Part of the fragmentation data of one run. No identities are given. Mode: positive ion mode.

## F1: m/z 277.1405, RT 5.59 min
strong (>30%): 201.0465 219.0569
medium (5-30%): 84.9628 105.0706 137.0580 145.1026 173.0489 202.0481 220.0596

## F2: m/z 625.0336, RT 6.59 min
strong (>30%): 622.0292
medium (5-30%): 540.0066 623.0321
weak (<5%): 393.9704 455.9886 475.9942 477.9900 558.0181

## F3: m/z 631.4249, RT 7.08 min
strong (>30%): 317.1776 335.1889 353.2001
medium (5-30%): 318.1814 336.1936 354.2036
weak (<5%): 337.1947 355.2073 595.4033 596.4129

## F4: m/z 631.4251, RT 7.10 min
strong (>30%): 317.1796 335.1898 353.2003
medium (5-30%): 318.1850 336.1936 354.2030
weak (<5%): 122.0604 195.1250 293.1509 319.1740 337.1958 341.2049 342.2094 355.2067 595.4020

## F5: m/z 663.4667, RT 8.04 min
strong (>30%): 663.4661
weak (<5%): 644.9965

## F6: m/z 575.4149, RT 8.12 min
strong (>30%): 575.4133
weak (<5%): 97.0658

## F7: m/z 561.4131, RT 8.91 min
strong (>30%): 559.1329 561.4121
medium (5-30%): 559.4085
weak (<5%): 175.0270 199.0234 281.1691 339.2537 525.3227 543.4114 559.3228

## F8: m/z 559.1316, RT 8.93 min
strong (>30%): 559.1312
medium (5-30%): 225.0611 357.0720
weak (<5%): 223.0628 224.0629 227.0391 282.0497 283.0466 283.1913 285.0047 287.0058 288.0122 300.0659 301.0601 355.0734 356.0709 358.0702 557.4604

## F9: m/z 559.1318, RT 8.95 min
strong (>30%): 559.1299
medium (5-30%): 301.0580 356.0679 357.0648
weak (<5%): 209.0401 223.0619 225.0478 227.0466 283.1888 285.0103 335.2208 337.2504 355.0838 361.2304 543.4093 557.3754

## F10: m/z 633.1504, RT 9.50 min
strong (>30%): 633.1500
medium (5-30%): 223.0621 355.0687 356.0696 357.0698
weak (<5%): 224.0634 225.0517 226.0473 227.0392 281.0576 285.0107 286.0117 287.0038 299.0629 301.0628 358.0698 361.0270 431.0898

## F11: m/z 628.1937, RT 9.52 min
strong (>30%): 223.0639 285.0098 299.0624 355.0697 356.0688
medium (5-30%): 149.0447 167.0547 225.0421 281.0515 286.0089 297.0828 300.0641 341.0140 357.0687 359.0273 371.1007 372.1021 429.0889

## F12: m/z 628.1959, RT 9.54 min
strong (>30%): 223.0630 285.0096 299.0610 355.0713 356.0712
medium (5-30%): 73.0482 207.0327 224.0642 225.0428 266.9989 281.0531 286.0100 357.0703 359.0312 360.0273 371.1019 372.1054 625.0421

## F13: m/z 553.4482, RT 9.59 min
strong (>30%): 550.6280 551.6311
medium (5-30%): 121.1023 177.1673 223.0631 225.0410 242.8470 285.0075 298.3552 299.0563 355.0759 357.2798 391.3579 551.3691 551.4369
weak (<5%): 181.0828

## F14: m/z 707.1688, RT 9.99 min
strong (>30%): 707.1688
medium (5-30%): 356.0699 357.0688
weak (<5%): 73.0463 223.0623 224.0653 225.0643 285.0101 299.0611 301.0587 355.0721 359.0301 360.0307 361.0280 371.1023 372.1041 373.0993 431.0886

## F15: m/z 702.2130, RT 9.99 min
strong (>30%): 223.0625 299.0615 355.0688 356.0716 359.0294
medium (5-30%): 225.0425 267.0003 281.0521 285.0107 297.0837 300.0628 341.0183 357.0690 360.0295 371.1010 372.1013 429.0894 430.0874

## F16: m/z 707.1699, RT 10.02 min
strong (>30%): 707.1682
medium (5-30%): 223.0611 355.0688 356.0687 357.0670
weak (<5%): 224.0646 268.9962 281.0488 285.0126 287.0064 299.0620 300.0618 358.0670 359.0395 360.0311 361.0262 372.0974 431.0890

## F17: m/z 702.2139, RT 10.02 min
strong (>30%): 223.0636 299.0620 355.0711 356.0707 359.0297
medium (5-30%): 73.0483 167.0543 225.0452 281.0505 285.0080 300.0629 341.0188 357.0668 360.0318 361.0274 371.1016 429.0893 430.0896

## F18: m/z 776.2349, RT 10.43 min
strong (>30%): 223.0627 299.0625 355.0694 356.0711 371.1016 429.0916
medium (5-30%): 281.0497 284.8167 285.0068 300.0641 341.0189 357.0668 359.0327 360.0318 372.1012 430.0896 431.0875 445.1185

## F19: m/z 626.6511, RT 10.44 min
strong (>30%): 623.0325 624.0344
medium (5-30%): 190.9000 223.0587 355.0670 393.9703 477.9927 478.9972 541.0086 542.0141 625.0404
weak (<5%): 332.9563 333.9508 351.9586 456.9866 476.9993 560.0292 622.0313

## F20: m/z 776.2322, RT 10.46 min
strong (>30%): 223.0638 299.0619 355.0704 356.0706 359.0291 371.1018
medium (5-30%): 281.0515 285.0069 297.0812 300.0631 341.0201 357.0696 360.0298 372.1024 429.0900 430.0926 431.0888 445.1187

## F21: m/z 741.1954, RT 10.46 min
strong (>30%): 149.0443 167.0550 239.0954 281.0502 299.0621 300.0629 359.0284
medium (5-30%): 147.0657 221.0835 225.0430 282.0501 301.0599 341.0171 344.9787 355.0715 360.0287 415.0359 429.0932

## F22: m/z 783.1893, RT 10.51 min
strong (>30%): 781.1890 783.1882
medium (5-30%): 284.8156
weak (<5%): 355.0640 357.0644

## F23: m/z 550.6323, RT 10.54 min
strong (>30%): 142.9382 550.6306
medium (5-30%): 298.3475
weak (<5%): 267.1212 547.4683

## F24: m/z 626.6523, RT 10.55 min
strong (>30%): 623.0312 624.0363
medium (5-30%): 190.9027 456.9895 457.9867 477.9897 540.0137 541.0125 542.0096 560.0247 625.0321
weak (<5%): 124.0873 164.9187 223.0649 299.0595 414.9756 559.0165 622.0305

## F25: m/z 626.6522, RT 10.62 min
strong (>30%): 623.0301 624.0328
medium (5-30%): 190.9028 223.0641 300.0605 477.0049 477.9886 541.0085 542.0101 559.0158 622.0313 625.0379
weak (<5%): 269.9388 289.9401 355.0717 478.9855 540.0198 560.0234

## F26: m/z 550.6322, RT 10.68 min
strong (>30%): 550.6275
medium (5-30%): 82.9434 123.0437 142.9393
weak (<5%): 494.0100

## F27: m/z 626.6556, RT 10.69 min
strong (>30%): 623.0293 624.0311
medium (5-30%): 285.0106 355.0678 478.9894 541.0032 542.0096 559.0168 625.0320
weak (<5%): 190.9007 293.1393 414.9813 456.9784 457.9844 477.9902 479.9921 560.0186 622.0323

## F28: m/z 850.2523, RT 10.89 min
strong (>30%): 355.0705 356.0709 359.0273 371.1007
medium (5-30%): 223.0634 225.0424 281.0512 285.0102 297.0818 299.0614 300.0633 341.0191 357.0689 360.0285 372.1012 429.0884 430.0898 445.1206

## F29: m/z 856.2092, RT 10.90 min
strong (>30%): 355.0701 356.0682 357.0670 856.2036
medium (5-30%): 223.0645 285.0127 299.0634 300.0643 301.0574 358.0679 359.0292 360.0278 361.0246 371.1001 372.0990 373.0991 429.0885 431.0849

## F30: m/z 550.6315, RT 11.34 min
strong (>30%): 550.6284
medium (5-30%): 80.9486 123.0414 381.1806 512.4144

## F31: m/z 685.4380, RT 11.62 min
strong (>30%): 685.4361
weak (<5%): 123.0423 162.0106 175.0366 205.0836 295.1528 323.1452 341.1663 683.4405

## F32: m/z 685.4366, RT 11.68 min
strong (>30%): 685.4367

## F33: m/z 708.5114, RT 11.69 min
strong (>30%): 495.2666 551.3297 552.3330 607.3945 663.4551
medium (5-30%): 439.2061 496.2700 497.2701 553.3359 608.3909 609.4019 664.4575 665.4644
weak (<5%): 80.9470 383.1358 440.2156 495.0646 551.2644

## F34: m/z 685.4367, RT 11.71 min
strong (>30%): 685.4362

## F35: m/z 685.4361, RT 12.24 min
strong (>30%): 685.4362
medium (5-30%): 80.9479 175.0348 176.0649 191.0257 216.9245 218.9184 226.9522 683.4427
weak (<5%): 217.1183 343.2185 683.6317

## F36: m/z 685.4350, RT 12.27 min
strong (>30%): 685.4382
medium (5-30%): 90.9756 158.9622 175.0352 176.0644 216.9200 226.9504 311.1507 683.6287
weak (<5%): 132.9832 486.1838

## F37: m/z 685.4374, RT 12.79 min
strong (>30%): 685.4365
medium (5-30%): 132.9887 137.0556 156.9907 158.9658 176.0651 216.9242 226.9541 237.1102 241.0453 383.2078 437.1914
weak (<5%): 90.9733 190.0429

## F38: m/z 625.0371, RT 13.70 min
strong (>30%): 622.0288
medium (5-30%): 540.0067 623.0314
weak (<5%): 393.9716 455.9880 475.9949 477.9901 558.0177

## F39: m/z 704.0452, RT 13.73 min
strong (>30%): 644.0080
medium (5-30%): 84.0833 602.0225 622.0355 645.0122
weak (<5%): 86.0960

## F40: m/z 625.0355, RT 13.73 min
strong (>30%): 622.0290
medium (5-30%): 540.0060 623.0313
weak (<5%): 393.9714 455.9876 475.9939 477.9891 558.0165

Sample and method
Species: Homo sapiens
Instrument: maXis
Material: blood plasma
Clinical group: HIV-, Never MDD
Dataset: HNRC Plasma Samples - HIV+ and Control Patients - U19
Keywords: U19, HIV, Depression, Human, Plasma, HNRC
